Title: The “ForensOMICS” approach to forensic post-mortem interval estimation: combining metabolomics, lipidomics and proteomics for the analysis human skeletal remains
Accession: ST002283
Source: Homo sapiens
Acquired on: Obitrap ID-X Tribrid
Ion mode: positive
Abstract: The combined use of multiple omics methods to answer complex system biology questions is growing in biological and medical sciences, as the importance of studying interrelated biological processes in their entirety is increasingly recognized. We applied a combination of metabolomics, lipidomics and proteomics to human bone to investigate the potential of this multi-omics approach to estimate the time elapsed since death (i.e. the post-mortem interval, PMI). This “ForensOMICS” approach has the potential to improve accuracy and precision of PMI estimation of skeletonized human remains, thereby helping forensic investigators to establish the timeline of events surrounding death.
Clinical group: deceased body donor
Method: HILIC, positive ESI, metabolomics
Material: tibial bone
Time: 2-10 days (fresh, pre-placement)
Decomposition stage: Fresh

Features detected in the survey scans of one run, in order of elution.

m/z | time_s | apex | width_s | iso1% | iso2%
125.1070 | 236 | 1.4e5 | 6 | - | -
721.5050 | 236 | 1.2e5 | 5 | - | -
229.1177 | 236 | 1.1e5 | 10 | - | -
209.0915 | 236 | 1.1e5 | 5 | - | -
309.1527 | 236 | 1.0e5 | 6 | - | -
296.1212 | 236 | 9.7e4 | 6 | - | -
343.1372 | 236 | 9.4e4 | 4 | - | -
373.1717 | 236 | 8.7e4 | 6 | - | -
158.1536 | 236 | 8.0e4 | 5 | - | -
242.1129 | 236 | 7.7e4 | 9 | - | -
444.2448 | 236 | 7.6e4 | 6 | - | -
437.1428 | 236 | 7.4e4 | 4 | - | -
321.1545 | 236 | 7.3e4 | 4 | - | -
185.0916 | 236 | 6.8e4 | 10 | - | -
411.2234 | 236 | 6.6e4 | 13 | - | -
323.1319 | 236 | 6.4e4 | 4 | - | -
395.1534 | 236 | 5.4e4 | 3 | - | -
428.2612 | 236 | 5.4e4 | 6 | - | -
238.0582 | 236 | 5.3e4 | 3 | - | -
455.2609 | 236 | 5.3e4 | 8 | - | -
732.4596 | 236 | 5.3e4 | 3 | - | -
315.1023 | 236 | 4.7e4 | 8 | - | -
408.3679 | 236 | 4.7e4 | 28 | - | -
217.1541 | 236 | 4.6e4 | 5 | - | -
419.1918 | 236 | 4.6e4 | 5 | - | -
248.1000 | 236 | 4.6e4 | 5 | - | -
578.7460 | 236 | 4.4e4 | 6 | - | -
433.2054 | 236 | 4.3e4 | 5 | - | -
174.0869 | 237 | 3.1e5 | 5 | - | -
457.2400 | 237 | 2.1e5 | 4 | - | -
140.0338 | 237 | 1.9e5 | 5 | - | -
393.2094 | 237 | 1.5e5 | 5 | - | -
200.1025 | 237 | 1.5e5 | 5 | - | -
437.2354 | 237 | 1.2e5 | 5 | - | -
353.1815 | 237 | 1.1e5 | 9 | - | -
481.2611 | 237 | 1.0e5 | 4 | - | -
173.4589 | 237 | 8.8e4 | 10 | - | -
418.2058 | 237 | 8.7e4 | 5 | - | -
298.1390 | 237 | 8.7e4 | 6 | - | -
182.0920 | 237 | 8.5e4 | 5 | - | -
155.0811 | 237 | 6.6e4 | 5 | - | -
356.1921 | 237 | 6.3e4 | 5 | - | -
304.1283 | 237 | 5.6e4 | 5 | - | -
201.1229 | 237 | 5.5e4 | 6 | - | -
506.2214 | 237 | 5.4e4 | 6 | - | -
757.0341 | 237 | 4.7e4 | 5 | - | -
484.2395 | 237 | 4.5e4 | 5 | - | -
320.1210 | 237 | 4.9e4 | 6 | - | -
496.3391 | 238 | 1.7e5 | 5 | 24 | -
378.1768 | 238 | 1.4e5 | 5 | - | -
113.0706 | 238 | 1.2e5 | 5 | - | -
173.4611 | 238 | 1.2e5 | 4 | - | -
256.1286 | 238 | 9.0e4 | 8 | - | -
337.1475 | 238 | 5.4e4 | 8 | - | -
141.0655 | 238 | 4.7e4 | 5 | - | -
369.2131 | 238 | 4.3e4 | 6 | - | -
366.1748 | 239 | 3.1e5 | 6 | - | -
396.2238 | 239 | 1.7e5 | 5 | - | -
344.1924 | 239 | 1.6e5 | 6 | - | -
309.1050 | 239 | 1.4e5 | 8 | - | -
287.1231 | 239 | 1.4e5 | 8 | - | -
349.1829 | 239 | 1.2e5 | 5 | - | -
228.1337 | 239 | 1.2e5 | 6 | - | -
191.9711 | 239 | 1.2e5 | 8 | - | -
250.1157 | 239 | 8.4e4 | 6 | - | -
436.2162 | 239 | 7.7e4 | 6 | - | -
418.1694 | 239 | 7.5e4 | 5 | - | -
181.0580 | 239 | 5.4e4 | 3 | - | -
525.2869 | 239 | 4.9e4 | 9 | - | -
167.0787 | 239 | 4.8e4 | 3 | - | -
240.1337 | 239 | 4.4e4 | 8 | - | -
453.2092 | 239 | 4.4e4 | 7 | - | -
144.0804 | 239 | 2.7e5 | 5 | 10 | -
305.1564 | 239 | 1.2e5 | 7 | - | -
140.0525 | 239 | 1.2e5 | 6 | - | -
185.1392 | 239 | 1.1e5 | 5 | - | -
261.1302 | 239 | 7.9e4 | 6 | - | -
217.1044 | 239 | 6.9e4 | 8 | - | -
341.1814 | 239 | 6.4e4 | 4 | - | -
300.1911 | 239 | 6.3e4 | 5 | - | -
343.1607 | 239 | 6.0e4 | 6 | - | -
280.1263 | 239 | 5.7e4 | 6 | - | -
365.1432 | 239 | 5.4e4 | 7 | - | -
228.1588 | 239 | 4.4e4 | 7 | - | -
363.1634 | 239 | 4.3e4 | 9 | - | -
121.0393 | 240 | 5.0e4 | 5 | - | -
226.1181 | 240 | 1.9e5 | 10 | 11 | -
198.1232 | 240 | 1.0e5 | 5 | - | -
227.1021 | 240 | 4.9e4 | 5 | - | -
199.1072 | 241 | 5.6e4 | 12 | - | -
295.1370 | 241 | 5.2e4 | 9 | - | -
266.1105 | 241 | 2.7e5 | 6 | 13 | -
226.0680 | 242 | 1.5e5 | 5 | - | -
764.5470 | 242 | 8.2e4 | 5 | 54 | -
382.2084 | 242 | 7.0e4 | 6 | - | -
255.1808 | 242 | 5.8e4 | 8 | - | -
482.2614 | 242 | 4.4e4 | 9 | - | -
131.0811 | 242 | 4.3e4 | 11 | - | -
238.1908 | 243 | 8.5e4 | 3 | - | -
596.7113 | 243 | 5.2e4 | 6 | - | -
103.0992 | 244 | 1.3e5 | 5 | - | -
282.1053 | 244 | 4.5e4 | 3 | - | -
548.3920 | 245 | 3.2e5 | 2 | - | -
513.3860 | 245 | 2.9e5 | 10 | - | -
173.4607 | 245 | 2.4e5 | 3 | - | -
687.4308 | 245 | 2.0e5 | 3 | - | -
114.0543 | 245 | 1.8e5 | 3 | - | -
696.4361 | 245 | 1.5e5 | 3 | - | -
652.4101 | 245 | 1.4e5 | 9 | - | -
467.3003 | 245 | 1.2e5 | 3 | - | -
599.8806 | 245 | 1.1e5 | 4 | - | -
524.7073 | 245 | 1.0e5 | 2 | - | -
489.3136 | 245 | 1.0e5 | 3 | - | -
611.0524 | 245 | 9.9e4 | 5 | - | -
577.8669 | 245 | 9.8e4 | 3 | - | -
555.3126 | 245 | 9.5e4 | 7 | - | -
401.2615 | 245 | 7.6e4 | 5 | - | -
188.1276 | 245 | 6.4e4 | 5 | - | -
735.0216 | 245 | 6.1e4 | 3 | - | -
626.0616 | 245 | 6.0e4 | 4 | - | -
377.3260 | 245 | 5.7e4 | 8 | - | -
804.4870 | 245 | 5.5e4 | 7 | - | -
642.1111 | 245 | 5.1e4 | 3 | - | -
760.4614 | 245 | 4.9e4 | 3 | - | -
757.0342 | 245 | 4.9e4 | 5 | - | -
887.6069 | 245 | 4.8e4 | 7 | - | -
550.9188 | 245 | 4.8e4 | 3 | - | -
120.0804 | 245 | 4.4e4 | 3 | - | -
753.4699 | 246 | 1.4e5 | 4 | 46 | -
727.0235 | 246 | 1.0e5 | 6 | - | -
819.5082 | 246 | 7.0e4 | 6 | 49 | -
540.4456 | 246 | 6.3e4 | 3 | - | -
666.1301 | 246 | 4.5e4 | 4 | - | -
144.9817 | 246 | 2.8e5 | 17 | - | -
879.6098 | 246 | 9.1e4 | 3 | - | -
700.5556 | 246 | 8.3e4 | 6 | - | -
583.4089 | 246 | 7.4e4 | 16 | - | -
424.3630 | 246 | 6.1e4 | 24 | - | -
258.1693 | 246 | 4.8e4 | 4 | - | -
841.5213 | 246 | 4.4e4 | 27 | - | -
119.0158 | 246 | 4.4e4 | 5 | - | -
114.0546 | 247 | 3.4e5 | 4 | - | -
118.0859 | 247 | 3.3e5 | 6 | - | -
153.0630 | 247 | 3.2e5 | 5 | - | -
141.1131 | 247 | 1.3e5 | 5 | - | -
102.0627 | 247 | 6.1e4 | 6 | - | -
159.5386 | 248 | 1.1e5 | 6 | - | -
173.4588 | 248 | 3.1e5 | 3 | - | -
646.4683 | 248 | 2.2e5 | 2 | - | -
162.1117 | 248 | 2.0e5 | 6 | - | -
563.4021 | 248 | 2.0e5 | 8 | - | -
578.0772 | 248 | 1.8e5 | 23 | - | -
161.1143 | 248 | 1.8e5 | 6 | - | -
539.0484 | 248 | 1.6e5 | 3 | - | -
160.1306 | 248 | 1.2e5 | 6 | - | -
143.0811 | 248 | 1.1e5 | 6 | - | -
861.6685 | 248 | 9.4e4 | 3 | - | -
160.6835 | 248 | 9.2e4 | 3 | - | -
159.5349 | 248 | 9.1e4 | 3 | - | -
771.0498 | 248 | 7.8e4 | 9 | - | -
160.1259 | 248 | 7.0e4 | 4 | - | -
666.4653 | 248 | 6.6e4 | 3 | - | -
665.7961 | 248 | 6.4e4 | 6 | - | -
569.0682 | 248 | 6.3e4 | 10 | - | -
162.1079 | 248 | 6.1e4 | 6 | - | -
612.7594 | 248 | 6.1e4 | 8 | - | -
863.5341 | 248 | 5.7e4 | 9 | - | -
160.0880 | 248 | 5.4e4 | 4 | - | -
250.9994 | 248 | 5.1e4 | 7 | - | -
600.4666 | 248 | 4.9e4 | 6 | - | -
537.6761 | 249 | 2.0e5 | 2 | - | -
160.0804 | 249 | 1.6e5 | 3 | - | -
522.3546 | 249 | 1.5e5 | 5 | 44 | -
511.3265 | 249 | 1.0e5 | 3 | - | -
822.5536 | 249 | 7.1e4 | 4 | 75 | -
160.1225 | 249 | 6.9e4 | 5 | - | -
523.6687 | 249 | 5.6e4 | 11 | - | -
160.1159 | 250 | 3.0e5 | 3 | - | -
160.6797 | 250 | 1.2e5 | 6 | - | -
268.0897 | 250 | 5.7e4 | 5 | - | -
144.1128 | 250 | 5.3e4 | 5 | - | -
249.1590 | 250 | 6.2e4 | 5 | - | -
533.8405 | 250 | 6.2e4 | 8 | - | -
328.1965 | 250 | 5.8e4 | 9 | - | -
602.9425 | 250 | 4.8e4 | 11 | - | -
406.2056 | 250 | 4.5e4 | 5 | - | -
292.1263 | 251 | 2.4e5 | 6 | - | -
231.1333 | 251 | 1.8e5 | 7 | - | -
253.1154 | 251 | 8.5e4 | 6 | - | -
322.1366 | 251 | 7.6e4 | 13 | - | -
384.2241 | 251 | 5.8e4 | 6 | - | -
311.1706 | 251 | 5.5e4 | 6 | - | -
428.2495 | 251 | 5.3e4 | 6 | - | -
392.1907 | 251 | 4.9e4 | 5 | - | -
363.1655 | 251 | 4.9e4 | 8 | - | -
776.4841 | 251 | 4.9e4 | 4 | - | -
133.0314 | 252 | 1.0e5 | 5 | - | -
113.1070 | 252 | 9.8e4 | 5 | - | -
150.0579 | 252 | 4.5e4 | 5 | - | -
424.2187 | 253 | 8.4e4 | 8 | - | -
